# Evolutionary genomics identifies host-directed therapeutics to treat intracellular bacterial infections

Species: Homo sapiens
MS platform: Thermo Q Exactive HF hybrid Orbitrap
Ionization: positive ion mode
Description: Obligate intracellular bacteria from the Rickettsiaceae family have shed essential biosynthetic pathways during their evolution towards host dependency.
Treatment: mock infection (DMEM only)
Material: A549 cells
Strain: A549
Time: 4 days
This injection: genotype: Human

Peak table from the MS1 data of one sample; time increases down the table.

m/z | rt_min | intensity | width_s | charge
144.982 | 7.13 | 2.3e6 | 20 | -
186.112 | 7.13 | 2.3e6 | 4 | 1
327.008 | 7.13 | 4.6e5 | 28 | 1
184.985 | 7.13 | 3.6e5 | 7 | -
74.096 | 7.13 | 2.7e6 | 2 | -
100.076 | 7.13 | 1.5e6 | 10 | -
130.086 | 7.15 | 7.0e5 | 2 | -
263.024 | 7.16 | 3.8e5 | 3 | -
217.166 | 7.16 | 3.3e5 | 3 | -
353.192 | 7.17 | 2.4e6 | 3 | 1
130.086 | 7.17 | 1.4e6 | 2 | -
186.076 | 7.17 | 1.3e6 | 5 | 1
69.070 | 7.17 | 6.0e5 | 4 | -
241.112 | 7.17 | 3.6e5 | 3 | -
267.155 | 7.17 | 3.1e5 | 9 | -
133.099 | 7.17 | 2.8e5 | 3 | -
217.155 | 7.17 | 2.4e5 | 2 | -
233.112 | 7.18 | 5.3e5 | 27 | -
74.060 | 7.18 | 4.5e5 | 13 | -
148.097 | 7.18 | 2.5e6 | 4 | 1
115.086 | 7.18 | 8.1e5 | 2 | -
72.044 | 7.18 | 2.3e5 | 8 | -
244.079 | 7.19 | 2.6e6 | 4 | -
135.102 | 7.19 | 7.7e5 | 30 | -
138.055 | 7.19 | 7.3e5 | 4 | -
144.065 | 7.19 | 5.1e5 | 4 | -
83.060 | 7.19 | 4.9e5 | 9 | -
465.169 | 7.19 | 4.0e5 | 3 | -
226.120 | 7.19 | 3.8e5 | 3 | -
102.091 | 7.19 | 2.5e5 | 5 | -
152.057 | 7.19 | 2.9e6 | 3 | -
176.139 | 7.19 | 2.1e6 | 2 | -
306.081 | 7.19 | 6.6e5 | 3 | -
329.005 | 7.19 | 4.9e5 | 27 | -
90.055 | 7.19 | 3.3e5 | 28 | -
96.044 | 7.19 | 3.0e5 | 4 | -
126.055 | 7.19 | 2.9e5 | 5 | -
149.023 | 7.19 | 2.8e5 | 15 | -
107.070 | 7.19 | 2.5e5 | 7 | -
198.176 | 7.19 | 2.4e5 | 27 | -
235.165 | 7.21 | 2.7e6 | 2 | -
322.055 | 7.21 | 2.3e6 | 4 | 1
249.127 | 7.21 | 2.3e6 | 5 | 1
225.117 | 7.21 | 2.2e6 | 4 | -
140.068 | 7.21 | 1.8e6 | 3 | -
479.261 | 7.21 | 1.7e6 | 3 | 1
265.121 | 7.21 | 1.1e6 | 5 | -
283.150 | 7.21 | 6.6e5 | 6 | -
117.726 | 7.21 | 3.7e5 | 3 | -
141.113 | 7.21 | 3.4e5 | 18 | -
162.124 | 7.21 | 3.0e5 | 3 | -
127.142 | 7.21 | 2.7e5 | 2 | -
192.138 | 7.21 | 2.6e5 | 26 | -
313.122 | 7.21 | 2.5e5 | 4 | -
74.096 | 7.22 | 2.8e6 | 7 | -
313.143 | 7.22 | 7.2e5 | 28 | -
203.031 | 7.22 | 4.1e5 | 9 | -
215.088 | 7.22 | 3.6e5 | 4 | -
73.076 | 7.22 | 3.1e5 | 5 | -
70.065 | 7.22 | 2.6e5 | 11 | -
118.447 | 7.22 | 5.4e5 | 2 | -
214.100 | 7.22 | 3.5e5 | 8 | -
144.102 | 7.24 | 6.5e5 | 4 | -
175.053 | 7.25 | 3.1e5 | 6 | -
229.155 | 7.26 | 2.9e6 | 5 | -
237.123 | 7.26 | 1.1e6 | 6 | 1
93.074 | 7.26 | 4.3e5 | 27 | -
158.100 | 7.26 | 3.0e5 | 4 | -
214.080 | 7.26 | 4.9e5 | 13 | -
100.076 | 7.27 | 1.5e6 | 3 | 1
306.112 | 7.28 | 3.0e5 | 4 | -
206.102 | 7.29 | 1.5e6 | 3 | 1
230.158 | 7.29 | 3.4e5 | 5 | -
182.056 | 7.29 | 2.2e5 | 3 | -
419.232 | 7.29 | 2.8e6 | 3 | 1
100.076 | 7.29 | 1.6e6 | 12 | 1
182.985 | 7.29 | 1.4e6 | 18 | -
469.200 | 7.29 | 8.6e5 | 3 | 1
116.071 | 7.29 | 5.0e5 | 20 | -
141.959 | 7.29 | 4.8e5 | 10 | -
187.058 | 7.29 | 4.8e5 | 9 | -
117.102 | 7.29 | 4.6e5 | 4 | -
182.102 | 7.29 | 3.8e5 | 5 | -
314.009 | 7.29 | 3.3e5 | 4 | -
195.157 | 7.29 | 2.9e5 | 28 | -
172.956 | 7.30 | 4.7e5 | 16 | -
300.192 | 7.30 | 4.0e5 | 4 | 1
467.185 | 7.30 | 3.1e5 | 4 | 1
401.250 | 7.31 | 7.9e5 | 3 | 1
136.062 | 7.31 | 8.9e5 | 11 | 1
88.076 | 7.31 | 8.6e5 | 21 | -
271.075 | 7.31 | 4.7e5 | 8 | 1
100.112 | 7.31 | 2.4e5 | 22 | -
89.071 | 7.32 | 1.0e6 | 3 | -
186.160 | 7.32 | 2.3e5 | 3 | -
89.071 | 7.34 | 1.1e6 | 3 | -
72.044 | 7.34 | 5.2e5 | 5 | -
74.096 | 7.35 | 3.0e6 | 10 | 1
74.060 | 7.35 | 6.4e5 | 13 | 1
88.112 | 7.35 | 2.4e5 | 27 | -
241.154 | 7.36 | 1.3e6 | 9 | 1
106.086 | 7.36 | 1.3e6 | 5 | 1
88.076 | 7.36 | 7.8e5 | 5 | -
114.066 | 7.36 | 7.2e5 | 10 | -
130.159 | 7.36 | 5.9e5 | 15 | -
122.081 | 7.36 | 4.3e5 | 8 | -
211.069 | 7.36 | 3.8e5 | 2 | -
227.043 | 7.36 | 3.8e5 | 2 | -
189.087 | 7.36 | 3.7e5 | 2 | -
133.032 | 7.37 | 2.1e6 | 2 | 1
148.043 | 7.37 | 1.4e6 | 3 | 1
104.053 | 7.37 | 6.0e5 | 2 | -
166.053 | 7.37 | 4.3e5 | 2 | -
235.111 | 7.37 | 3.3e5 | 2 | -
138.055 | 7.38 | 8.7e5 | 3 | 1
141.082 | 7.38 | 6.3e5 | 3 | 1
157.102 | 7.38 | 4.9e5 | 3 | -
156.093 | 7.38 | 4.7e5 | 4 | 1
112.103 | 7.38 | 2.2e5 | 5 | -
150.117 | 7.38 | 2.0e6 | 3 | 1
123.055 | 7.40 | 2.4e6 | 31 | 1
255.097 | 7.40 | 1.8e6 | 4 | 1
204.226 | 7.40 | 5.9e5 | 4 | -
389.250 | 7.40 | 2.7e5 | 2 | -
194.022 | 7.41 | 5.6e5 | 4 | -
401.287 | 7.41 | 4.1e5 | 3 | 1
286.187 | 7.41 | 3.3e5 | 3 | -
322.107 | 7.41 | 2.4e5 | 4 | -
141.066 | 7.41 | 2.4e5 | 4 | -
424.253 | 7.42 | 3.1e5 | 3 | -
423.269 | 7.42 | 2.3e5 | 3 | -
202.072 | 7.44 | 5.3e5 | 5 | -
90.973 | 7.45 | 7.6e5 | 3 | -
168.099 | 7.45 | 6.4e5 | 4 | -
256.090 | 7.45 | 3.2e5 | 5 | -
140.068 | 7.45 | 6.6e5 | 24 | -
90.971 | 7.45 | 4.5e5 | 9 | -
312.066 | 7.45 | 2.4e5 | 8 | -
80.948 | 7.46 | 1.4e6 | 9 | -
218.920 | 7.46 | 8.2e5 | 4 | -
352.897 | 7.46 | 5.9e5 | 9 | -
203.053 | 7.46 | 5.3e5 | 6 | -
90.992 | 7.46 | 4.7e5 | 3 | -
216.923 | 7.47 | 2.4e6 | 10 | -
420.885 | 7.47 | 4.7e5 | 8 | -
284.910 | 7.47 | 5.4e5 | 5 | -
226.886 | 7.47 | 4.0e5 | 2 | -
181.058 | 7.47 | 2.5e5 | 4 | -
82.945 | 7.49 | 4.9e5 | 10 | -
372.046 | 7.50 | 1.0e6 | 27 | -
341.139 | 7.50 | 9.8e5 | 3 | 1
277.098 | 7.51 | 6.7e5 | 28 | 1
635.377 | 7.51 | 2.9e5 | 14 | -
304.059 | 7.52 | 2.0e6 | 28 | -
804.844 | 7.52 | 1.3e6 | 15 | 1
771.352 | 7.52 | 4.3e5 | 8 | 2
839.339 | 7.52 | 3.1e5 | 9 | -
105.042 | 7.53 | 2.6e6 | 4 | -
65.019 | 7.53 | 1.7e6 | 13 | -
635.879 | 7.53 | 8.5e5 | 11 | -
90.730 | 7.53 | 5.3e5 | 13 | -
259.178 | 7.53 | 5.2e5 | 30 | -
300.116 | 7.53 | 4.6e5 | 4 | -
73.733 | 7.53 | 4.6e5 | 21 | -
737.358 | 7.53 | 3.8e5 | 4 | -
73.735 | 7.53 | 3.3e5 | 22 | -
107.726 | 7.53 | 3.3e5 | 14 | -
62.986 | 7.53 | 3.2e5 | 12 | -
354.894 | 7.53 | 2.3e5 | 9 | -
736.857 | 7.55 | 1.6e6 | 12 | -
600.882 | 7.55 | 9.3e5 | 10 | -
160.968 | 7.55 | 8.4e5 | 12 | -
703.365 | 7.55 | 4.3e5 | 9 | -
805.345 | 7.55 | 3.7e5 | 5 | -
636.880 | 7.55 | 3.4e5 | 7 | -
873.332 | 7.55 | 3.3e5 | 5 | -
199.991 | 7.55 | 2.7e5 | 13 | -
135.003 | 7.55 | 2.5e5 | 13 | -
148.935 | 7.55 | 2.4e5 | 10 | -
107.729 | 7.55 | 2.3e5 | 28 | -
838.838 | 7.56 | 2.9e6 | 20 | 1
226.965 | 7.56 | 2.0e6 | 20 | -
499.904 | 7.56 | 1.7e6 | 11 | 1
668.869 | 7.56 | 1.7e6 | 12 | -
185.115 | 7.56 | 1.2e6 | 32 | 1
669.371 | 7.56 | 4.9e5 | 4 | -
227.011 | 7.56 | 3.9e5 | 11 | -
90.732 | 7.56 | 3.5e5 | 22 | -
294.958 | 7.56 | 3.1e5 | 10 | -
225.993 | 7.56 | 2.7e5 | 9 | -
305.062 | 7.56 | 2.7e5 | 12 | -
227.916 | 7.56 | 2.5e5 | 8 | -
568.893 | 7.56 | 5.2e5 | 10 | -
872.831 | 7.57 | 1.1e6 | 6 | 1
226.934 | 7.57 | 7.7e5 | 21 | -
227.015 | 7.57 | 6.1e5 | 13 | -
737.859 | 7.57 | 3.3e5 | 7 | -
218.151 | 7.58 | 2.0e6 | 31 | 1
216.136 | 7.58 | 2.4e5 | 26 | -
132.003 | 7.58 | 2.2e6 | 2 | -
